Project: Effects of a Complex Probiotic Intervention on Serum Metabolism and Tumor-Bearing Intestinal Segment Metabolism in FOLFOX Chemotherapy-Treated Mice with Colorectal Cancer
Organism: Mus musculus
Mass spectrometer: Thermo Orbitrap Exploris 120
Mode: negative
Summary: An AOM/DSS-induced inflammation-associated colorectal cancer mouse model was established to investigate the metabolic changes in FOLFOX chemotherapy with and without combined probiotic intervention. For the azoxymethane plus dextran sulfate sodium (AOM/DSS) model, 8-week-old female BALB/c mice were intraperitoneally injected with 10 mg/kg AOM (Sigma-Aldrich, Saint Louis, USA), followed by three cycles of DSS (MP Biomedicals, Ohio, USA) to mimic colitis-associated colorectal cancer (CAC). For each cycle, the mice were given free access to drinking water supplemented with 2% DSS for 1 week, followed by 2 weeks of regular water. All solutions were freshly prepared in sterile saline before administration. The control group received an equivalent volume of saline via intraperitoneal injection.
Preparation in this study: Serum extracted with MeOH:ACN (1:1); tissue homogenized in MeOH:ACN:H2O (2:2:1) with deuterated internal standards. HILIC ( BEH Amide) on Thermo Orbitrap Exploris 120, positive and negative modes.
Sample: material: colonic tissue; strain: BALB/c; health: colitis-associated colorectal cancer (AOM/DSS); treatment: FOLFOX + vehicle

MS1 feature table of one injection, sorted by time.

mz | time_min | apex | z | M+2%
293.050 | 0.73 | 4.8e5 | - | -
322.113 | 0.73 | 4.1e5 | - | -
417.138 | 0.73 | 3.4e5 | - | -
123.902 | 0.73 | 3.3e5 | - | -
971.598 | 0.73 | 2.7e5 | - | -
338.053 | 0.73 | 2.7e5 | - | -
922.570 | 0.73 | 2.7e5 | - | -
173.017 | 0.73 | 2.1e5 | - | -
450.205 | 0.73 | 1.9e5 | - | -
295.029 | 0.73 | 1.9e5 | - | -
999.625 | 0.73 | 1.9e5 | - | -
229.012 | 0.73 | 1.8e5 | - | -
1014.593 | 0.73 | 1.8e5 | - | -
976.626 | 0.73 | 1.7e5 | - | -
399.128 | 0.73 | 1.6e5 | - | -
191.032 | 0.73 | 1.4e5 | - | -
118.014 | 0.74 | 1.5e6 | - | -
130.014 | 0.74 | 1.3e6 | - | -
699.296 | 0.74 | 8.5e5 | 1 | -
433.217 | 0.74 | 7.0e5 | - | -
932.589 | 0.74 | 5.5e5 | - | -
114.936 | 0.74 | 4.6e5 | - | -
906.537 | 0.74 | 3.8e5 | - | -
324.047 | 0.74 | 3.7e5 | - | -
416.191 | 0.74 | 3.5e5 | - | -
513.200 | 0.74 | 3.3e5 | - | -
320.097 | 0.74 | 3.1e5 | - | -
124.987 | 0.74 | 2.5e5 | - | -
154.014 | 0.74 | 2.5e5 | - | -
434.201 | 0.74 | 2.4e5 | - | -
280.066 | 0.74 | 2.4e5 | - | -
296.991 | 0.74 | 2.3e5 | - | -
116.934 | 0.74 | 2.2e5 | - | -
341.995 | 0.74 | 2.0e5 | - | -
323.097 | 0.74 | 1.9e5 | - | -
892.557 | 0.74 | 1.6e5 | - | -
321.027 | 0.74 | 1.4e5 | - | -
545.256 | 0.74 | 1.4e5 | - | -
262.019 | 0.74 | 1.3e5 | - | -
261.052 | 0.75 | 1.5e6 | 1 | -
701.311 | 0.75 | 7.6e5 | 1 | -
249.062 | 0.75 | 6.3e5 | - | -
183.015 | 0.75 | 4.5e5 | - | -
86.024 | 0.75 | 3.3e5 | - | -
959.561 | 0.75 | 3.2e5 | - | -
363.049 | 0.75 | 2.8e5 | - | -
908.546 | 0.75 | 2.5e5 | - | -
973.610 | 0.75 | 2.5e5 | - | -
668.302 | 0.75 | 2.3e5 | - | -
703.327 | 0.75 | 2.2e5 | - | -
91.055 | 0.75 | 1.7e5 | - | -
74.024 | 0.75 | 1.6e5 | - | -
83.013 | 0.76 | 1.2e6 | - | -
363.066 | 0.76 | 7.0e5 | - | -
112.003 | 0.76 | 4.5e5 | - | -
97.004 | 0.76 | 3.7e5 | - | -
248.972 | 0.76 | 2.5e5 | - | -
116.035 | 0.76 | 1.9e5 | - | -
170.996 | 0.76 | 1.9e5 | - | -
403.059 | 0.76 | 1.5e5 | - | -
205.028 | 0.77 | 1.3e6 | - | -
88.004 | 0.77 | 1.2e6 | - | -
124.971 | 0.77 | 6.2e5 | - | -
287.003 | 0.77 | 3.3e5 | - | -
283.006 | 0.77 | 2.5e5 | - | -
1013.589 | 0.77 | 2.2e5 | - | -
248.034 | 0.77 | 1.5e5 | - | -
87.010 | 0.78 | 1.3e6 | - | -
175.024 | 0.78 | 1.2e6 | - | -
234.033 | 0.78 | 1.0e6 | 1 | -
346.040 | 0.78 | 7.0e5 | - | -
275.040 | 0.78 | 5.9e5 | - | -
87.012 | 0.78 | 4.4e5 | - | -
128.035 | 0.78 | 4.2e5 | - | -
169.011 | 0.78 | 3.9e5 | - | -
321.081 | 0.78 | 3.4e5 | - | -
197.006 | 0.78 | 2.5e5 | - | -
674.314 | 0.78 | 2.3e5 | - | -
363.019 | 0.78 | 2.3e5 | - | -
304.028 | 0.78 | 2.3e5 | - | -
302.050 | 0.78 | 2.2e5 | - | -
171.986 | 0.78 | 2.1e5 | - | -
485.201 | 0.78 | 2.1e5 | - | -
303.071 | 0.78 | 1.8e5 | - | -
271.040 | 0.78 | 1.7e5 | - | -
892.603 | 0.78 | 1.3e5 | - | -
145.014 | 0.79 | 1.6e6 | - | -
79.957 | 0.79 | 1.4e6 | - | -
675.297 | 0.79 | 1.2e6 | 1 | -
251.040 | 0.79 | 3.3e5 | - | -
497.287 | 0.79 | 3.1e5 | - | -
311.167 | 0.79 | 2.9e5 | - | -
1011.576 | 0.79 | 2.6e5 | 1 | -
82.954 | 0.79 | 2.6e5 | - | -
209.006 | 0.79 | 2.4e5 | - | -
297.073 | 0.79 | 2.1e5 | - | -
137.035 | 0.79 | 2.0e5 | - | -
236.019 | 0.79 | 1.7e5 | - | -
298.980 | 0.79 | 1.5e5 | - | -
224.980 | 0.79 | 1.4e5 | - | -
86.032 | 0.79 | 1.3e5 | - | -
148.040 | 0.81 | 3.7e5 | - | -
113.991 | 0.81 | 2.7e5 | - | -
173.018 | 0.81 | 2.6e5 | - | -
671.302 | 0.81 | 1.3e5 | - | -
206.031 | 0.81 | 1.3e5 | - | -
115.003 | 0.82 | 6.4e5 | - | -
280.030 | 0.82 | 2.7e5 | - | -
88.988 | 0.82 | 1.3e5 | - | -
315.001 | 0.83 | 1.6e6 | 1 | -
305.011 | 0.83 | 4.4e5 | - | -
175.012 | 0.83 | 4.2e5 | - | -
143.071 | 0.83 | 4.0e5 | - | -
432.222 | 0.83 | 4.0e5 | - | -
112.051 | 0.83 | 2.8e5 | - | -
954.591 | 0.83 | 2.4e5 | - | -
296.007 | 0.83 | 1.6e5 | - | -
195.086 | 0.83 | 1.6e5 | - | -
289.030 | 0.83 | 1.5e5 | - | -
393.028 | 0.84 | 1.1e6 | - | -
312.002 | 0.84 | 4.7e5 | - | -
355.065 | 0.84 | 3.7e5 | - | -
307.029 | 0.84 | 3.7e5 | - | -
337.039 | 0.84 | 3.7e5 | - | -
121.999 | 0.84 | 3.1e5 | - | -
72.993 | 0.84 | 2.7e5 | - | -
163.024 | 0.84 | 2.0e5 | - | -
308.954 | 0.84 | 2.0e5 | - | -
307.066 | 0.84 | 2.0e5 | - | -
272.943 | 0.84 | 1.9e5 | - | -
129.025 | 0.84 | 1.4e5 | - | -
154.025 | 0.85 | 1.5e6 | - | -
471.240 | 0.85 | 1.3e6 | - | -
198.028 | 0.85 | 1.2e6 | - | -
433.024 | 0.85 | 8.2e5 | - | -
297.982 | 0.85 | 5.0e5 | - | -
409.002 | 0.85 | 4.5e5 | - | -
379.014 | 0.85 | 4.2e5 | - | -
192.022 | 0.85 | 3.9e5 | - | -
382.034 | 0.85 | 3.5e5 | - | -
561.252 | 0.85 | 3.1e5 | - | -
333.007 | 0.85 | 2.7e5 | - | -
426.029 | 0.85 | 2.6e5 | - | -
270.945 | 0.85 | 2.3e5 | - | -
330.012 | 0.85 | 2.1e5 | - | -
409.023 | 0.85 | 2.0e5 | - | -
167.021 | 0.85 | 2.0e5 | - | -
139.002 | 0.85 | 1.8e5 | - | -
982.608 | 0.85 | 1.4e5 | - | -
290.944 | 0.86 | 1.4e6 | 1 | -
417.051 | 0.86 | 1.1e6 | 1 | -
282.008 | 0.86 | 1.1e6 | - | -
288.928 | 0.86 | 4.1e5 | - | -
381.263 | 0.86 | 4.0e5 | - | -
410.055 | 0.86 | 3.5e5 | - | -
396.092 | 0.86 | 3.1e5 | - | -
94.029 | 0.86 | 2.6e5 | - | -
272.933 | 0.86 | 2.1e5 | - | -
281.050 | 0.86 | 1.7e5 | - | -
518.002 | 0.86 | 1.7e5 | - | -
277.038 | 0.86 | 1.5e5 | - | -
256.019 | 0.87 | 1.5e6 | - | -
324.073 | 0.87 | 1.2e6 | 1 | -
258.024 | 0.87 | 7.1e5 | - | -
253.996 | 0.87 | 4.7e5 | - | -
431.092 | 0.87 | 4.7e5 | - | -
455.115 | 0.87 | 3.6e5 | - | -
123.979 | 0.87 | 3.3e5 | - | -
339.038 | 0.87 | 3.2e5 | - | -
345.093 | 0.87 | 1.7e5 | - | -
120.020 | 0.87 | 1.5e5 | - | -
204.066 | 0.88 | 8.5e5 | - | -
320.072 | 0.88 | 6.8e5 | - | -
448.119 | 0.88 | 2.3e5 | - | -
177.022 | 0.88 | 1.5e5 | - | -
413.289 | 0.88 | 1.4e5 | - | -
376.305 | 0.89 | 1.3e6 | - | -
353.232 | 0.89 | 6.3e5 | - | -
275.051 | 0.89 | 5.9e5 | - | -
331.053 | 0.89 | 3.3e5 | - | -
317.097 | 0.89 | 2.3e5 | - | -
385.001 | 0.89 | 2.3e5 | - | -
378.081 | 0.89 | 2.2e5 | - | -
545.258 | 0.89 | 2.1e5 | - | -
391.284 | 0.89 | 1.9e5 | - | -
557.258 | 0.90 | 1.5e6 | 1 | -
276.035 | 0.90 | 1.2e6 | - | -
309.081 | 0.90 | 1.1e6 | 1 | -
446.238 | 0.90 | 7.0e5 | - | -
291.071 | 0.90 | 4.9e5 | - | -
579.240 | 0.90 | 4.8e5 | 1 | -
465.245 | 0.90 | 3.9e5 | - | -
191.013 | 0.90 | 3.4e5 | - | -
468.220 | 0.90 | 3.2e5 | - | -
761.578 | 0.90 | 3.1e5 | - | -
484.193 | 0.90 | 2.7e5 | - | -
595.210 | 0.90 | 2.4e5 | - | -
339.056 | 0.90 | 1.9e5 | - | -
173.018 | 0.90 | 1.5e5 | - | -
533.295 | 0.90 | 1.5e5 | - | -
